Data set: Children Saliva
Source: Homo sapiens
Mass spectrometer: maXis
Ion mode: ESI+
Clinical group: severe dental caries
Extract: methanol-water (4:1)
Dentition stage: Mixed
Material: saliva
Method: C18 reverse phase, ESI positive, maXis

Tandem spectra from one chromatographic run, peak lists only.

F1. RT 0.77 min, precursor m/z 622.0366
622.0290 100
433.9449 11
248.9209 11
558.0280 11
522.7833 10
268.9299 10
212.9082 10
290.9277 10
393.9606 9
162.9614 9

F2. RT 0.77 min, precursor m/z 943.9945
943.9893 100
686.0750 16
744.9965 13
688.5073 12
323.2151 11
872.6780 11
890.2368 9
305.8971 6
892.2576 6
575.5342 5

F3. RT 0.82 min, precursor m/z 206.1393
206.1405 100
105.9304 14
164.9851 13
186.9540 11
114.9711 11
163.9408 10
102.0539 8

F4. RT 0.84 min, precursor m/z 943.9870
943.9853 100
129.1051 10
600.9270 10
644.0308 8
284.9369 8
665.2982 7
225.1819 5
748.0177 3
492.1529 3
779.6572 3

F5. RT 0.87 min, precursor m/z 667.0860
622.0285 100
623.0374 21
540.0021 7
289.9354 5
468.9987 5
310.9360 5

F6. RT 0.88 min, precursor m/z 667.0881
622.0262 100
623.0372 23
415.9661 16
477.9833 10
624.6450 9
413.9798 8
490.9810 8
248.9747 7
393.9725 7
310.8878 7

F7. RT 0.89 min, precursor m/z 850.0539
808.0060 100
675.9867 28
247.9301 15
299.9219 11
232.9192 10
256.9648 10
675.9431 9
753.5450 9
253.9504 8
542.8441 8

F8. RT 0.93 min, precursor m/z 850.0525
808.0017 100
436.9363 19
808.9971 19
275.9489 15
286.8851 14
676.0259 13
563.9603 12
471.1591 11
703.8920 10
319.9185 10

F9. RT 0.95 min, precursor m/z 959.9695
959.9555 100
674.7404 16
512.7662 15
718.8401 15
558.9025 15
521.7913 12
747.5965 12
922.0248 11
826.5649 11
919.4825 11

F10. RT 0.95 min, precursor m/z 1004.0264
943.9898 100
226.1162 22
945.0054 21
87.0524 21
842.9985 20
712.6403 16
228.1171 14
565.8317 14
567.6681 14
944.1080 14

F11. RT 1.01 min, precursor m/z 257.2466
257.2452 100
227.1231 22
86.0682 21
129.0877 19
103.0696 17
239.1504 16
117.0955 16
233.9382 15
239.2442 15
91.0385 15

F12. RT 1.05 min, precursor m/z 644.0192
644.0234 100
217.0046 45
600.1085 41
605.2925 34
503.1587 28
260.0693 27
501.4630 27
340.7916 12
310.3847 5

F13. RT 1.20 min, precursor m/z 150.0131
87.0417 100
128.0186 80
122.0220 69

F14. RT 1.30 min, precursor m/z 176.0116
158.0042 100
176.0105 35
158.9694 30
116.9779 30
106.9940 27
160.0717 15
87.0426 9
128.9478 9
159.0107 8
133.9266 7

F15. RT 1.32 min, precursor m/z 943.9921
943.9892 100
653.5790 9
500.9740 9
729.8510 8
410.8373 7
655.0368 6
928.1009 5
758.8024 5
641.7960 5
926.9688 3

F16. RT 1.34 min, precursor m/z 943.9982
943.9908 100
595.6519 12
324.1723 10
941.4769 10
705.6871 9
786.2501 7
594.6970 7
940.9808 6
732.8499 2

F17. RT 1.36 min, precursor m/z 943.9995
943.9911 100
548.8506 12
228.1233 10
675.0416 9
689.9542 8
815.5015 6
879.9359 6

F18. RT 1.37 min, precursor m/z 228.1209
228.1182 100
145.9311 27
183.1144 21
144.9173 17

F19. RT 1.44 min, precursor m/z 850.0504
808.0053 100
850.0449 38
566.9570 24
248.9230 16
265.0142 15
809.0099 15
348.9701 14
294.2133 14
807.8903 13
460.9785 13

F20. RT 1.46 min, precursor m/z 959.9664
959.9748 100
694.7278 19
958.0013 18
922.0232 14
896.7311 14
916.9595 12
839.6650 9
527.7848 7
638.8159 6
701.7047 4

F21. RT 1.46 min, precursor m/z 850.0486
808.0023 100
850.0523 21
809.0116 20
279.9482 12
676.9860 12
439.9848 11
563.9725 11
431.9628 10
695.9351 10
492.0078 10

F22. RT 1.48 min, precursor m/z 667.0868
622.0233 100
623.0333 11
477.9914 10
333.9475 9
624.0255 7
540.0280 5
558.0272 5
329.9527 5
497.9543 5
101.0586 5

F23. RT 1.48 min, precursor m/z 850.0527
807.9933 100
850.0533 20
451.9571 18
524.7985 17
268.9513 17
583.9769 17
465.8193 15
208.9300 14
337.9332 13
319.9244 12

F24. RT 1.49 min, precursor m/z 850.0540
808.0047 100
850.0420 36
391.9365 14
143.0111 11
569.6367 10
431.9477 9
519.2654 9
344.9352 9
319.9381 8
495.7378 8

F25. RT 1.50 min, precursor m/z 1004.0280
943.9904 100
944.9899 36
750.9824 14
706.0301 12
414.7474 12
707.6473 11
940.9985 10
958.5880 9
932.6677 9
906.0939 8

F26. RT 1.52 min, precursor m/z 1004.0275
943.9876 100
945.0087 32
795.1442 11
426.8272 10
529.0775 9
727.8134 9
905.0924 9
922.0516 8
891.9307 7
829.9880 7

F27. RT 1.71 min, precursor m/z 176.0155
158.0027 100
106.9920 62
158.9568 31
125.0023 28
116.9771 21
135.9537 17
140.1034 16
151.9438 14
171.0351 12
130.0092 9

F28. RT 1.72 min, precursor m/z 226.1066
226.1041 100
185.9621 30
202.9792 15

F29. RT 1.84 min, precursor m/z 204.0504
204.0512 100
187.0238 46
181.0085 15
109.0605 13
149.1049 13
169.0858 11
179.0000 10
186.9554 9
104.0606 9
174.1004 9

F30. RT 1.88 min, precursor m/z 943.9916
943.9966 100
321.2374 15
458.4492 14
590.8557 14
323.2118 14
538.0976 11
635.8405 11
515.8151 10
783.9533 5
938.0457 3

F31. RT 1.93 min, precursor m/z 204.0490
204.0470 100
187.0228 68
174.1073 31
104.0554 21
137.9637 16
145.9257 16
184.9763 13
189.0225 12

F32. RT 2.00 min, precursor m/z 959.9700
959.9715 100
958.0015 48
228.1153 38
668.9131 30
254.1434 23
806.6368 18
563.8455 15
933.5425 8
705.6973 7
846.7037 6

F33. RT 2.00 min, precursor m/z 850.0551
807.9991 100
850.0478 52
675.9724 43
246.9311 20
655.9698 18
228.1242 17
703.9239 17
451.9159 17
626.2470 16
704.3895 16

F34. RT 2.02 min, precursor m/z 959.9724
959.9650 100
186.0615 16
219.1225 11
601.9506 11
645.1584 10
524.8257 10
802.9437 8
463.9199 7
915.2741 7
659.1145 7

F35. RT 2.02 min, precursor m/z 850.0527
807.9984 100
850.0619 40
809.0126 27
544.9677 23
321.1992 20
479.9964 20
451.9772 16
448.7319 14
675.9647 14
572.8685 13

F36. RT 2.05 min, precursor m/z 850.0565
808.0029 100
809.0020 24
600.8093 23
244.9248 22
655.9783 20
830.1902 19
235.9741 18
809.1273 17
625.0245 16
379.0339 15

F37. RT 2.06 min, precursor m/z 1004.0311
943.9968 100
944.9979 45
453.1143 17
228.1334 14
923.7586 12
871.4044 12
276.1620 10
729.7049 10
871.6129 10
663.8020 8

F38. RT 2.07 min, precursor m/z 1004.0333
943.9876 100
944.9941 35
852.5191 20
839.7635 18
256.8516 17
719.6279 17
380.9908 16
211.1219 15
819.9305 14
731.6400 14

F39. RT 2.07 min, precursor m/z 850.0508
807.9966 100
850.0493 25
715.1924 21
227.1051 19
644.0221 18
809.0099 17
232.9267 16
228.1174 16
747.1230 14
421.9907 14

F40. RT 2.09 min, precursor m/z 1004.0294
943.9805 100
945.0441 27
943.7487 18
598.9831 17
983.9015 16
316.7339 15
847.5665 15
944.9897 15
660.9667 12
983.2907 12

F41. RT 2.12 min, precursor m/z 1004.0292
943.9893 100
944.9934 25
208.0957 15
202.1299 14
776.8306 13
781.2483 13
282.2156 11
500.8975 11
626.9245 10
733.9255 9

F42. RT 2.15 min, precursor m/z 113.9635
114.0911 100
113.0704 28
114.0647 23
113.9631 15

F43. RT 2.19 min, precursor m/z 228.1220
163.9397 100
186.9524 98
95.0490 76
128.9525 70
209.9918 68
80.9458 64
185.9855 47
119.9773 33
133.9196 28
145.9377 17

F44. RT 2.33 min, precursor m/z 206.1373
206.1405 100
188.1283 14
186.9634 10
165.9452 10
197.0247 9
188.0190 7
184.9675 6
142.9801 5
201.9365 4

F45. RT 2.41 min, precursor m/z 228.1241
186.9554 100
228.1226 62
186.9915 44
195.1146 39
141.9663 37
183.9899 26
167.0611 24
206.9877 6

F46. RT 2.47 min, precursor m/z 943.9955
944.0017 100
663.1406 28
894.7891 17
846.8987 16
871.8068 15
788.7789 13
550.5673 13
597.8940 13
563.9348 12
906.7899 12

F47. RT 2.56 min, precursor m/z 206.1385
206.1364 100
163.9397 14
102.0602 12
188.1338 10
188.9575 9
188.0203 7
128.0778 7
165.1814 2

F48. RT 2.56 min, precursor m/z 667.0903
622.0216 100
477.9902 21
623.0283 14
331.9870 10
413.9737 10
331.9445 8
378.1329 7
212.9229 7
274.9190 7
288.9919 6

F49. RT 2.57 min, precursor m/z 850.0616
807.9993 100
850.0536 63
809.0051 48
226.1096 23
247.9278 20
653.0892 18
655.9826 17
695.9807 17
809.9883 17
808.0718 15

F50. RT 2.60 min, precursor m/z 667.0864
622.0319 100
539.9960 14
623.0305 13
269.9364 11
475.9937 11
621.5629 9
621.9471 9
623.0712 9
402.8651 7
306.9438 7

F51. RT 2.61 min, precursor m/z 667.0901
622.0286 100
539.9990 17
289.9464 16
190.9082 14
623.0286 13
503.1992 13
331.9564 12
477.9963 11
394.9984 11
426.7642 11

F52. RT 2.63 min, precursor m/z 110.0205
87.0038 100
86.0068 41
82.9926 31
110.0193 28

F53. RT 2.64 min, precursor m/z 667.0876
622.0248 100
540.0092 15
623.0311 15
573.5170 12
624.1978 9
444.9876 8
495.2514 8
227.9267 8
455.9674 7
622.1012 7

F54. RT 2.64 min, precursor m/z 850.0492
808.0089 100
850.0496 77
680.8539 37
175.9935 30
299.9290 29
226.1501 29
808.9955 28
668.8790 24
255.1197 21
646.4568 20

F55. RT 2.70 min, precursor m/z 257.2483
257.2521 100
107.0848 44
195.1269 42
227.1242 42
195.1011 34
217.9388 32
164.0740 31
196.9894 30
197.0749 29
239.1409 26

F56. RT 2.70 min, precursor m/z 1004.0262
943.9911 100
652.2187 17
944.9990 17
914.8871 17
542.3120 16
228.1199 15
904.6151 15
471.1532 14
217.0882 12
943.8026 11

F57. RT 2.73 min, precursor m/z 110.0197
98.5118 100
89.5048 47
99.0147 21
81.9367 18

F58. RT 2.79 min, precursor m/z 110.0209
98.5116 100
89.5049 45
110.0195 36
90.5092 22

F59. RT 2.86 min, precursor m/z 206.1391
206.1358 100
188.1203 19
76.0758 17
124.0720 16
125.9849 14
188.0871 12
189.9624 10

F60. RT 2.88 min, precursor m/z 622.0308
622.0319 100
227.9267 10
540.0270 8
229.9265 8
267.9327 6
291.9443 6
285.1332 5
371.9794 4
309.9564 4
289.9413 4

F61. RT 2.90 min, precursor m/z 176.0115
158.0081 100
106.9885 89
152.9383 74
160.1066 47
98.9687 45
159.0066 45
140.1290 42

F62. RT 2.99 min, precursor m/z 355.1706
293.1344 100
294.1377 44
326.1620 32
283.0923 19
216.1202 17
300.8445 16
202.1024 16
296.0352 16
325.1516 16
255.1218 14

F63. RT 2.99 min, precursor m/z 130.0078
130.0062 100
120.0179 42
113.0598 41

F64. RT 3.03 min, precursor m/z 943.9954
943.9991 100
889.2269 14
297.2507 12
674.5247 12
509.7260 11
884.4227 10
718.8399 9
883.0600 8
819.6127 7
706.0547 7

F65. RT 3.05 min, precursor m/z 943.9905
943.9865 100
426.9445 24
155.9695 21
561.1845 18
876.8462 17
775.9924 12
924.2478 5

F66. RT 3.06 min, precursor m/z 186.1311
163.1133 100
145.1003 42
128.0856 33
165.0968 30
162.9753 27
99.0626 25
164.0950 8

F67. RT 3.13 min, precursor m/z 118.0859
118.0835 100
118.1357 9
118.5594 3

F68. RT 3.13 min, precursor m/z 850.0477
807.9952 100
850.0416 17
785.1393 11
675.9684 10
683.7933 10
810.0223 10
195.0952 9
227.9238 8
479.8678 8
589.4663 8

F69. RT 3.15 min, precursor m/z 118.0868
118.0859 100
76.9267 12
95.9522 11

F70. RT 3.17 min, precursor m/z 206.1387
206.1368 100
188.1250 22
102.0535 22
165.9380 20
76.0766 19
113.0576 18
171.1198 16
137.9661 15
187.0799 14
170.0892 13

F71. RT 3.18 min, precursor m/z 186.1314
186.1318 100
163.1146 81
142.0879 32
145.1178 32
109.1018 32
130.0827 28
145.1107 24
127.1032 21
135.9482 16
97.0921 15

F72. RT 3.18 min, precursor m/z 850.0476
808.0021 100
809.0063 37
543.9604 20
676.9714 20
720.0136 18
698.7532 18
245.9348 16
642.7916 16
314.7465 15
248.9185 14

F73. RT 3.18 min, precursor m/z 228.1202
228.1224 100
169.0692 25
145.9257 16
186.9473 9
185.9805 6

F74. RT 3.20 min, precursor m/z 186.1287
186.1271 100
163.1136 57
145.9332 46
127.0893 38
143.0957 23
139.1102 22
131.0885 14
116.9681 10
91.0496 9

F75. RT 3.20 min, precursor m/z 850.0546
808.0088 100
850.0544 46
675.9882 38
362.7676 21
670.9349 21
534.3963 19
337.9978 17
810.0214 16
227.9263 16
636.0129 16

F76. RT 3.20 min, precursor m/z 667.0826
622.0312 100
416.8477 13
382.2539 13
310.1401 12
622.1537 12
623.0543 12
269.9437 11
457.9788 10
287.9515 10
414.0069 10

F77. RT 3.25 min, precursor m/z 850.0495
807.9987 100
850.0493 69
675.9864 29
655.9755 25
516.9010 16
664.7692 16
523.9674 16
83.0215 16
321.9318 15
256.9643 14

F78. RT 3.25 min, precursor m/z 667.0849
622.0287 100
623.0290 43
290.8860 18
539.9878 13
311.9479 13
582.0351 13
287.9527 12
396.0267 12
652.2021 12
562.8174 12

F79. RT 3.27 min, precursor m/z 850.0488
808.0031 100
850.0452 46
809.0311 28
675.9644 22
269.0531 16
419.8438 15
155.9841 15
460.9772 15
352.7884 15
421.8245 15

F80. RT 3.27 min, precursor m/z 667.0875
622.0245 100
268.9840 17
391.9825 16
394.9723 14
623.0400 12
413.9864 11
327.9613 10
228.1153 10
245.9282 9
530.2744 8

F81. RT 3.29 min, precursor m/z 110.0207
99.0115 100
110.0215 52
100.9411 49
87.0040 40
89.8944 27

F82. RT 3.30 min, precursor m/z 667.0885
622.0292 100
623.0410 29
622.1145 20
267.9366 16
477.9860 16
519.9873 11
266.1826 10
289.9384 10
416.9691 10
471.9265 10

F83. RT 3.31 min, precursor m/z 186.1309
163.1134 100
145.1039 65
79.0036 30
145.9287 25
124.9538 24
162.1047 23
99.0635 19
128.9643 15
164.1126 15
168.0997 14

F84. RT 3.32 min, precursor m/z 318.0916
216.0467 100
246.0523 34
163.0734 22
216.0733 18
264.0672 16
225.1131 16
86.0957 16
287.1425 15
82.0733 15
177.1322 13

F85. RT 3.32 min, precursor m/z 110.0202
110.0204 100
77.9995 74
90.0076 39
87.0030 9

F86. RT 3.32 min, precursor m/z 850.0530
808.0065 100
850.0414 35
166.1242 14
687.1228 13
250.9145 13
629.3853 12
388.9888 10
227.9210 9
787.0603 9
726.7034 9

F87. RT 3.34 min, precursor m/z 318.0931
216.0499 100
246.0690 45
246.0789 38
258.0604 38
187.0208 32
244.0629 23
217.0572 20
318.0887 18
168.0224 15
239.1212 14

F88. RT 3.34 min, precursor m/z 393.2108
225.1083 100
333.0674 74
195.0956 56
271.1536 51
329.1775 46
301.1561 42
326.2061 33
177.0896 32
318.1482 29
165.0880 27

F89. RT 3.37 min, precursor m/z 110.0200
98.5128 100
89.5075 32
89.5166 30
97.5131 19
97.0292 19
110.0201 4
98.5690 4

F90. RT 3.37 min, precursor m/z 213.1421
213.1429 100
195.1307 19
170.9104 15
131.9331 14
111.0327 13
95.0074 13
123.0748 12
183.9167 12
146.0478 12
177.0836 6

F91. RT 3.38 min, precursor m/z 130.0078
130.0064 100
113.0548 5

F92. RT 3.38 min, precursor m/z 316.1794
163.0728 100
239.1242 79
177.0867 20
164.0741 17
207.0979 13
209.1165 12
208.0978 9
285.1657 6
179.1487 6
253.1423 6

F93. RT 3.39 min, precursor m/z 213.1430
213.1406 100
127.0315 13
190.0261 12
195.1338 12
103.0521 11
167.0164 10
177.0833 10
113.0185 10
129.0426 8
172.9534 4

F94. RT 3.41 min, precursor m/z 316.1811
163.0720 100
239.1233 72
207.0974 41
177.0892 22
254.0306 22
195.1009 20
100.0753 19
240.1071 17
284.2490 15
285.2224 12

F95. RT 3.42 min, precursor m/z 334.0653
334.0670 100
225.1062 71
226.1271 27
258.1407 22
211.1307 20
271.1536 16
330.7372 16
163.0500 16
111.1154 9
318.3042 9

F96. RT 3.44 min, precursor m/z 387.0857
387.0841 100
167.0165 26
139.0211 16
240.1304 13
189.0180 12
241.1771 11
178.9014 11
337.1669 10
247.0850 10
155.0194 10

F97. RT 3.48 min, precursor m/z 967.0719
922.0048 100
789.9938 20
923.0189 18
924.0087 12
677.9755 5
319.9279 5
433.9378 4
447.1270 4

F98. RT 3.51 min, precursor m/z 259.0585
259.0598 100
257.2450 39
241.0178 22
170.0112 16
102.0640 14
203.1679 13
133.0085 13
165.1667 13
169.0915 12
237.2908 8

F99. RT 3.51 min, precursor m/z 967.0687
922.0081 100
923.0120 18
268.0344 14
922.1213 7
921.9003 7
325.9869 6
477.8543 6
226.0936 5
789.9767 5
516.8941 5

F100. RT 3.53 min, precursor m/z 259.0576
259.0615 100
163.9825 14
257.2406 13
104.0792 13
123.0455 9
175.9369 7
216.8732 6
201.1029 2

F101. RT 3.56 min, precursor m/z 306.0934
246.0624 100
167.0202 59
103.0542 35
244.0600 25
227.0527 25
262.0691 19
83.0873 18
187.1250 17
264.0609 17
285.0806 17

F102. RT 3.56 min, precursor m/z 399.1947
337.1592 100
338.1655 52
399.1934 39
309.1558 16
268.0259 15
369.1933 15
231.0797 13
397.2139 11
203.1122 11
394.2548 10

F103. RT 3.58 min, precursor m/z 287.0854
246.0593 100
167.0142 48
244.0656 20
247.0640 13
226.0560 9
184.0443 7
264.0679 6
131.0561 6
264.0939 6
187.0163 5

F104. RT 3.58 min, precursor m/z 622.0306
622.0305 100
540.0076 19
415.9736 4
227.9218 4
455.9900 4
207.9882 4
413.9824 4
185.0027 3
267.9415 3
559.0201 3

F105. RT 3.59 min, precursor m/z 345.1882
163.0695 100
177.0835 86
207.0957 86
100.0769 37
324.0392 32
270.1479 29
187.0179 27
285.1107 26
257.2313 25
328.3065 25

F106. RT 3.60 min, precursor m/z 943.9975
943.9985 100
844.6036 15
463.2366 11
859.7221 11
392.1469 11
842.4265 11
591.7764 11
551.9716 10
941.6226 9
714.9639 9

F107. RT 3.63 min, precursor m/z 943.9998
943.9888 100
701.1578 26
528.0148 23
575.9856 23
612.0109 21
273.1968 20
201.0885 17
872.0424 16
366.9647 16
617.7103 16

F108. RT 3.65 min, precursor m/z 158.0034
158.0045 100
124.9933 28
106.9903 24
107.0229 6

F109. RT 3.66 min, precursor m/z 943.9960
943.9858 100
739.2064 12
615.9425 11
776.7750 11
851.9220 10
476.8047 9
700.6675 9
566.9055 9
706.9716 9
853.3284 8

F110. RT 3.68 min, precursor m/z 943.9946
943.9960 100
532.5489 21
912.7632 17
786.4036 15
891.0187 15
853.6365 13
896.4036 12
393.7932 12
429.0301 12
539.0376 11

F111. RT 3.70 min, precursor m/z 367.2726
117.0917 100
233.1724 59
367.2720 53
237.2071 35
180.8632 28
257.0696 26
207.2108 26
281.1450 24
327.0490 24
175.1334 21

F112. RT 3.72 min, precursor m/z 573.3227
315.1778 100
177.0903 89
207.0998 87
283.1528 60
284.1644 20
301.1609 18
208.1004 17
543.3217 17
253.1409 17
541.3167 13

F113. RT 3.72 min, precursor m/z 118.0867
118.0856 100
118.1063 14
118.1356 3

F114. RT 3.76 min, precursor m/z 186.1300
163.1148 100
186.1339 25
127.0941 23
145.1061 17
145.0829 12
106.0427 9
97.0481 8
126.9514 7
164.1147 7
146.1057 6

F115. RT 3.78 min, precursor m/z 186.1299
163.1145 100
145.1013 23
186.1274 22
127.0949 16
129.0855 9
182.1270 9
164.1200 6
143.9565 6
114.9689 5
163.9420 5

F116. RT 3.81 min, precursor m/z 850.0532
807.9922 100
850.0471 47
227.1349 19
734.7663 16
251.0066 14
471.9558 13
643.9366 12
784.0927 12
668.1992 11
464.1782 11

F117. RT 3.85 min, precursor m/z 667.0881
622.0348 100
623.0311 42
647.3942 14
324.8973 14
374.2809 14
566.1027 14
188.9564 12
224.9077 11
633.2872 10
331.8290 10

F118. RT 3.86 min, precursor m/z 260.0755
260.0755 100
240.0654 38
167.0157 31
258.0960 14
199.1501 11
219.0636 11
187.0220 11
132.1099 10
202.1025 10
219.0219 10
